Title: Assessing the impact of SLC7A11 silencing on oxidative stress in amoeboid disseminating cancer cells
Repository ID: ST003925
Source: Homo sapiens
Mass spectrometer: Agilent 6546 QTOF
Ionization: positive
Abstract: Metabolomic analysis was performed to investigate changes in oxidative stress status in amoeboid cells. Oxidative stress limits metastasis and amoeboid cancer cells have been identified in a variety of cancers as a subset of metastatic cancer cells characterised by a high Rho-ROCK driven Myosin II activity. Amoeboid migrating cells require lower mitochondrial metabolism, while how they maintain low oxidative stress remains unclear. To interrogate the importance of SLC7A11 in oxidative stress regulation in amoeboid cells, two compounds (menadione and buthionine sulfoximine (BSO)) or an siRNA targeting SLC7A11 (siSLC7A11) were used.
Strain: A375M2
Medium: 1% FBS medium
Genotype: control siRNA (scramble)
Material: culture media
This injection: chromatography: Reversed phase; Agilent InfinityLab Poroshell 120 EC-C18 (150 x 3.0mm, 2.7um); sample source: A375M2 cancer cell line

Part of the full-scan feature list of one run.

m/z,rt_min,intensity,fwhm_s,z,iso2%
314.168,10.65,1.3e4,9,-,-
798.824,10.65,1.2e4,6,-,-
820.422,10.65,1.2e4,6,-,-
273.147,10.65,1.0e4,4,-,-
798.622,10.65,9.9e3,4,-,-
196.056,10.65,9.1e3,4,-,-
799.224,10.65,7.9e3,5,-,-
1029.782,10.65,7.6e3,6,-,-
701.488,10.65,6.9e3,4,-,-
297.085,10.65,6.8e3,9,-,-
998.028,10.65,6.8e3,6,2,-
353.154,10.65,6.8e3,16,-,-
167.054,10.65,6.8e3,4,-,-
347.061,10.65,6.4e3,7,-,-
1080.260,10.65,6.4e3,5,-,-
686.515,10.65,6.4e3,4,3,-
158.025,10.66,4.0e4,14,1,-
586.028,10.66,3.5e4,13,-,-
260.183,10.66,2.3e4,5,-,-
336.150,10.66,2.3e4,7,-,-
315.157,10.66,2.2e4,6,-,-
197.988,10.66,1.6e4,7,-,-
293.144,10.66,1.5e4,5,-,-
608.008,10.66,1.3e4,7,-,-
406.214,10.66,1.3e4,5,-,-
789.438,10.66,1.2e4,6,1,-
250.112,10.66,1.0e4,7,-,-
351.117,10.66,8.3e3,6,-,-
592.041,10.66,7.8e3,13,-,-
623.974,10.66,7.4e3,12,-,-
510.288,10.66,7.3e3,5,-,-
184.041,10.68,3.0e4,13,-,-
328.111,10.68,2.7e4,14,-,-
202.051,10.68,2.6e4,13,-,-
408.116,10.68,2.4e4,4,-,-
212.035,10.68,2.3e4,13,-,-
366.076,10.68,1.6e4,12,1,-
181.096,10.68,1.4e4,6,-,-
213.085,10.68,1.2e4,13,-,-
299.067,10.68,8.8e3,12,-,-
761.989,10.68,8.8e3,12,-,-
841.637,10.68,7.8e3,8,-,-
125.999,10.68,7.8e3,13,-,-
247.073,10.68,7.5e3,12,-,-
1056.539,10.68,7.4e3,5,2,-
1056.786,10.68,7.0e3,13,2,-
570.051,10.68,6.7e3,10,-,-
781.177,10.68,6.3e3,11,-,-
386.134,10.70,2.5e4,6,1,-
1051.294,10.70,1.9e4,5,1,67
841.440,10.70,1.6e4,5,1,-
1051.043,10.70,1.5e4,8,2,-
841.036,10.70,1.3e4,5,-,-
1051.796,10.70,1.1e4,7,2,-
1050.799,10.70,7.7e3,8,-,-
849.264,10.70,6.7e3,13,-,-
1050.787,10.70,6.5e3,6,-,-
1056.795,10.70,6.3e3,9,2,-
399.024,10.71,1.9e4,10,-,-
110.974,10.71,1.2e4,9,-,-
481.171,10.71,9.9e3,9,1,-
557.246,10.71,9.8e3,6,-,-
265.113,10.71,9.3e3,11,-,-
842.637,10.71,8.7e3,9,-,-
842.235,10.71,8.4e3,9,-,-
509.003,10.71,8.3e3,7,-,-
1058.288,10.71,7.9e3,8,2,-
100.038,10.71,7.3e3,7,-,-
573.215,10.71,7.3e3,5,-,-
215.083,10.71,7.1e3,8,-,-
645.187,10.71,6.5e3,6,-,-
261.019,10.73,4.9e4,7,1,-
143.080,10.73,4.7e4,6,-,-
112.111,10.73,4.6e4,7,-,-
377.042,10.73,4.4e4,9,1,8
141.101,10.73,4.1e4,7,1,-
551.234,10.73,3.9e4,5,1,-
198.951,10.73,3.5e4,10,-,-
295.094,10.73,3.3e4,8,1,-
183.147,10.73,3.2e4,7,-,-
649.146,10.73,2.5e4,6,1,-
158.116,10.73,2.1e4,7,-,-
113.004,10.73,2.1e4,13,-,-
825.108,10.73,1.8e4,7,1,-
114.054,10.73,1.7e4,7,-,-
655.162,10.73,1.7e4,6,1,-
633.176,10.73,1.6e4,7,1,-
905.286,10.73,1.6e4,5,1,-
535.257,10.73,1.6e4,5,1,-
666.205,10.73,1.5e4,7,1,-
170.108,10.73,1.4e4,7,-,-
727.194,10.73,1.3e4,5,-,-
138.090,10.73,1.2e4,5,-,-
807.374,10.73,1.2e4,5,-,-
211.386,10.73,1.1e4,5,-,-
493.036,10.73,1.1e4,8,-,-
842.835,10.73,9.8e3,6,-,-
325.121,10.73,9.4e3,8,-,-
502.104,10.73,8.7e3,4,2,-
251.100,10.73,8.3e3,10,-,-
211.402,10.73,8.2e3,5,-,-
647.018,10.73,7.8e3,6,-,-
211.421,10.73,7.2e3,5,-,-
115.053,10.73,7.0e3,7,-,-
255.078,10.73,6.9e3,8,-,-
226.075,10.73,6.9e3,7,-,-
100.075,10.73,6.8e3,7,-,-
1003.199,10.73,6.6e3,4,-,-
829.354,10.73,6.6e3,4,-,-
749.163,10.73,6.5e3,6,-,-
141.137,10.73,6.2e3,4,-,-
274.095,10.75,3.6e4,7,1,-
296.158,10.75,1.9e4,5,1,-
141.065,10.75,1.7e4,7,-,-
764.118,10.75,1.3e4,9,1,-
197.058,10.75,1.1e4,7,-,-
181.063,10.75,1.1e4,8,-,-
374.166,10.75,1.0e4,7,-,-
245.093,10.75,9.9e3,8,-,-
726.170,10.75,9.8e3,6,-,-
455.079,10.75,9.5e3,7,-,-
940.081,10.75,9.0e3,9,1,-
748.147,10.75,8.9e3,9,1,-
553.001,10.75,7.9e3,8,-,-
317.086,10.75,7.2e3,6,-,-
268.044,10.75,7.2e3,6,-,-
1058.040,10.75,7.1e3,7,2,-
341.099,10.75,7.0e3,6,-,-
383.168,10.76,1.3e4,5,1,-
374.034,10.76,1.3e4,8,2,-
842.431,10.76,9.5e3,8,-,-
587.030,10.76,7.6e3,11,-,-
753.075,10.76,7.2e3,7,-,-
568.969,10.78,1.3e4,9,1,-
197.007,10.80,4.1e4,10,2,-
393.007,10.80,2.8e4,10,1,-
348.235,10.80,2.7e4,6,1,-
867.443,10.80,1.7e4,5,-,-
1084.055,10.80,1.6e4,5,2,-
1083.804,10.80,1.2e4,5,2,-
265.102,10.80,1.2e4,4,-,-
119.918,10.80,7.0e3,9,-,-
417.034,10.80,6.8e3,8,-,-
323.143,10.80,6.3e3,5,-,-
868.051,10.80,6.3e3,4,-,-
363.099,10.81,4.1e4,11,1,-
396.149,10.81,3.6e4,6,-,-
410.069,10.81,3.5e4,8,-,-
201.067,10.81,2.3e4,14,-,-
509.148,10.81,2.1e4,4,-,-
867.647,10.81,1.5e4,5,-,-
128.069,10.81,1.4e4,13,-,-
199.051,10.81,1.2e4,13,-,-
100.020,10.81,1.2e4,12,-,-
867.846,10.81,1.1e4,5,-,-
434.034,10.81,9.0e3,9,-,-
206.050,10.81,8.7e3,12,-,-
1090.049,10.81,6.9e3,4,-,-
341.117,10.83,4.2e4,12,1,-
260.183,10.83,3.8e4,5,-,-
537.147,10.83,3.2e4,5,1,-
708.213,10.83,3.1e4,6,1,-
765.211,10.83,2.5e4,4,-,-
789.239,10.83,1.4e4,6,-,-
497.154,10.85,7.9e3,4,-,-
803.454,10.88,6.1e3,5,-,-
456.175,10.90,1.3e4,6,-,-
478.156,10.90,6.7e3,5,-,-
471.056,10.91,7.2e3,6,-,-
115.085,10.93,4.5e4,8,-,-
301.110,10.93,2.7e4,6,-,-
113.070,10.93,2.2e4,6,-,-
112.111,10.93,1.8e4,7,-,-
125.070,10.93,1.4e4,7,-,-
183.111,10.93,1.3e4,5,-,-
551.233,10.93,1.2e4,4,-,-
701.486,10.93,1.0e4,5,-,-
300.334,10.93,6.4e3,9,-,-
295.093,10.93,6.2e3,5,-,-
158.116,10.93,6.1e3,4,-,-
183.147,10.95,2.2e4,7,-,-
169.131,10.95,1.5e4,8,-,-
138.090,10.95,7.8e3,4,-,-
416.082,10.95,6.6e3,5,-,-
532.119,10.96,1.3e4,11,-,-
201.067,10.96,8.4e3,9,-,-
113.004,10.98,8.8e3,6,-,-
128.069,10.98,6.6e3,6,-,-
554.101,11.00,4.6e4,9,1,-
537.146,11.00,1.8e4,7,-,-
348.112,11.00,1.3e4,6,-,-
497.153,11.00,8.6e3,4,-,-
212.035,11.00,8.0e3,14,-,-
304.208,11.03,9.7e3,5,-,-
430.236,11.03,6.7e3,4,-,-
377.040,11.05,7.9e3,13,-,-
470.095,11.05,6.3e3,9,-,-
408.115,11.08,1.4e4,5,-,-
386.134,11.08,1.1e4,6,-,-
176.969,11.08,1.1e4,13,-,-
